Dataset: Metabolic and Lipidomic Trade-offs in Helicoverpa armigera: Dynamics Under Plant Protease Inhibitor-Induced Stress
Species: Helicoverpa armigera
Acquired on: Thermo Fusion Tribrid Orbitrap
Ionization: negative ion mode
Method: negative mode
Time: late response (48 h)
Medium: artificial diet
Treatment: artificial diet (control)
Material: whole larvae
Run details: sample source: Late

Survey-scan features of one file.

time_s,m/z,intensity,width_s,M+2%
368,490.3303,5.8e4,18,-
368,757.4533,3.4e4,11,-
368,494.3252,1.9e4,18,-
368,478.3077,1.6e4,27,-
368,265.9506,1.1e4,73,-
368,300.9020,1.1e4,73,-
370,655.4431,2.0e4,18,-
370,402.3013,1.4e4,14,-
370,554.3829,1.0e4,14,-
372,891.5267,9.9e3,12,-
374,713.2930,3.1e4,11,-
374,781.2803,2.1e4,12,-
374,849.2678,1.3e4,14,-
374,582.3779,1.2e4,14,-
374,755.1448,9.9e3,23,-
375,577.3180,7.5e4,18,-
375,477.3043,3.8e4,27,-
375,645.3056,3.7e4,16,-
375,408.1608,2.0e4,46,-
375,589.3748,1.0e4,9,-
377,637.4325,3.5e4,12,-
377,492.3458,2.5e4,14,-
377,369.3008,2.4e4,12,-
377,599.3954,1.7e4,14,-
377,919.4743,1.2e4,37,-
377,390.8805,1.1e4,91,-
379,565.3745,2.3e4,14,-
379,458.8688,2.0e4,69,-
379,380.1665,1.8e4,32,-
379,370.8864,9.4e3,64,-
381,306.9190,8.8e4,107,-
381,566.9030,1.6e4,167,-
381,579.8724,1.2e4,52,-
381,575.8632,1.1e4,59,-
382,527.3741,2.2e4,12,-
382,366.8746,1.3e4,46,-
382,428.9614,1.2e4,50,-
382,438.8739,1.0e4,68,-
382,448.8597,9.4e3,64,-
384,551.3291,6.4e4,14,30
384,675.3353,5.1e4,12,-
384,238.9315,4.7e4,108,-
384,515.3522,1.9e4,12,-
384,240.9286,1.6e4,80,-
384,643.2649,1.6e4,14,-
384,638.8243,1.4e4,48,-
386,376.9034,3.4e4,71,-
386,572.8518,3.0e4,50,-
386,567.2610,2.6e4,12,-
386,298.8872,1.1e4,68,-
388,625.3877,3.1e4,16,31
388,703.4042,1.9e4,14,-
388,716.8404,1.6e4,44,-
388,459.8840,1.1e4,50,-
388,1009.5890,1.1e4,9,-
388,652.4068,1.0e4,14,-
388,564.9365,9.9e3,43,-
390,714.8439,5.3e4,57,-
390,308.9160,3.1e4,107,-
390,469.9127,2.8e4,64,-
390,436.8769,2.8e4,51,-
390,428.3168,2.8e4,14,-
390,587.3598,2.6e4,11,-
390,475.3388,2.4e4,14,-
390,499.2516,1.3e4,16,-
390,460.8651,1.2e4,39,-
390,483.2785,1.2e4,16,-
390,528.8525,1.0e4,27,-
390,758.7678,9.7e3,64,-
390,506.8613,9.3e3,66,-
391,636.8278,2.2e4,48,-
391,502.8494,1.7e4,64,-
391,570.8367,1.7e4,44,-
391,367.9063,1.5e4,57,-
391,706.8119,1.3e4,37,-
391,435.8938,1.2e4,55,-
391,734.8292,1.1e4,46,-
393,718.8558,4.3e4,43,-
393,504.8643,3.5e4,46,-
393,432.8650,2.2e4,62,-
393,730.8165,1.2e4,39,-
393,496.9491,1.2e4,44,-
395,512.8780,4.0e4,68,-
395,568.8402,2.9e4,50,-
395,368.3168,2.2e4,14,-
395,594.8429,1.8e4,62,-
395,850.8187,1.8e4,30,-
395,341.3059,1.6e4,11,-
395,808.8339,1.4e4,37,-
395,635.2909,1.1e4,28,-
397,604.3638,8.9e4,16,-
397,669.2807,7.7e4,12,-
397,541.3680,6.2e4,14,-
397,444.8909,4.7e4,69,-
397,580.3449,3.6e4,14,-
397,333.9379,2.6e4,68,-
397,401.9253,2.1e4,64,-
397,655.3612,2.1e4,16,-
397,708.8270,2.0e4,37,-
397,704.8153,2.0e4,41,-
397,362.2830,1.9e4,12,-
397,327.2903,1.4e4,14,-
397,854.8304,1.4e4,30,-
397,772.8028,1.3e4,36,-
397,699.3569,1.0e4,16,-
397,277.1224,9.5e3,20,-
398,374.9063,9.5e4,73,-
398,646.8564,7.1e4,57,32
398,619.4216,4.4e4,21,-
398,792.8601,4.3e4,50,-
398,580.8654,3.4e4,60,-
398,500.8525,3.2e4,43,-
398,782.8313,3.1e4,41,34
398,640.8394,2.6e4,48,-
398,537.9004,2.5e4,48,-
398,526.8557,1.9e4,73,-
398,634.8904,1.8e4,27,-
398,296.8901,1.5e4,62,-
398,858.5505,1.3e4,43,-
398,574.8487,1.2e4,39,-
398,673.8759,1.2e4,34,-
398,527.8711,1.2e4,43,-
398,644.8517,1.2e4,43,-
398,443.8972,1.1e4,71,-
398,725.8762,1.1e4,57,-
400,860.8474,2.4e4,28,-
400,786.8433,2.3e4,37,-
400,605.8880,2.0e4,43,-
400,434.8621,1.6e4,62,-
400,776.8145,1.5e4,30,-
400,372.3118,1.2e4,14,-
400,928.8352,1.1e4,27,-
402,364.8775,1.8e4,53,-
402,360.9740,1.1e4,60,-
402,632.9240,9.6e3,41,-
404,596.3934,4.6e4,14,-
404,662.8288,1.4e4,44,-
406,805.2417,4.9e4,20,-
406,637.4327,4.5e4,14,-
406,941.2164,3.1e4,12,-
406,550.2820,3.0e4,11,-
406,1009.2040,1.9e4,11,-
406,863.2003,1.8e4,9,-
406,795.2131,1.5e4,12,-
406,663.2503,1.2e4,9,-
406,367.2462,1.1e4,34,-
406,1077.1919,1.1e4,11,-
406,931.1882,1.1e4,20,-
407,737.2544,7.9e4,16,-
407,873.2291,3.7e4,14,-
407,523.2629,2.8e4,14,38
407,659.2380,2.3e4,12,-
407,727.2256,1.9e4,14,-
407,465.2858,1.8e4,23,-
407,591.2508,1.7e4,20,-
409,591.3207,2.4e4,7,-
409,465.2890,1.5e4,7,-
409,235.9259,1.1e4,57,-
411,494.3335,5.1e4,11,-
411,475.3277,1.8e4,16,-
411,499.3637,1.7e4,20,-
411,551.3049,1.7e4,16,-
411,621.4744,1.3e4,32,-
411,451.3429,1.2e4,14,-
411,897.6494,1.1e4,11,-
411,571.3520,9.6e3,7,-
411,295.1825,9.6e3,43,-
413,589.4475,8.1e4,57,-
413,559.3075,7.4e4,14,-
413,400.1556,7.4e4,16,-
413,361.1631,5.1e4,27,-
413,1020.6602,4.7e4,12,20
413,514.3747,3.2e4,12,-
413,353.1637,3.1e4,14,-
413,695.2825,3.0e4,16,-
413,657.4220,2.5e4,12,-
413,462.3202,2.3e4,11,-
413,384.1609,2.3e4,16,-
413,431.1116,2.2e4,9,-
413,427.1142,2.0e4,9,-
413,1042.6422,2.0e4,11,-
413,478.3308,1.9e4,14,-
413,371.9008,1.9e4,142,-
413,622.7927,1.9e4,148,-
413,432.1136,1.8e4,12,-
413,611.4900,1.8e4,14,-
413,376.1291,1.7e4,7,-
413,763.2697,1.7e4,21,-
413,711.5055,1.7e4,12,-
413,465.3575,1.6e4,11,-
413,356.1662,1.5e4,16,-
413,620.4614,1.5e4,46,-
413,507.8755,1.4e4,96,-
413,1006.6462,1.2e4,25,-
413,429.1505,1.1e4,18,-
413,257.0518,1.1e4,36,-
413,504.3464,1.1e4,11,-
413,731.1451,1.1e4,12,-
413,323.2201,1.1e4,12,-
413,221.1545,1.1e4,9,-
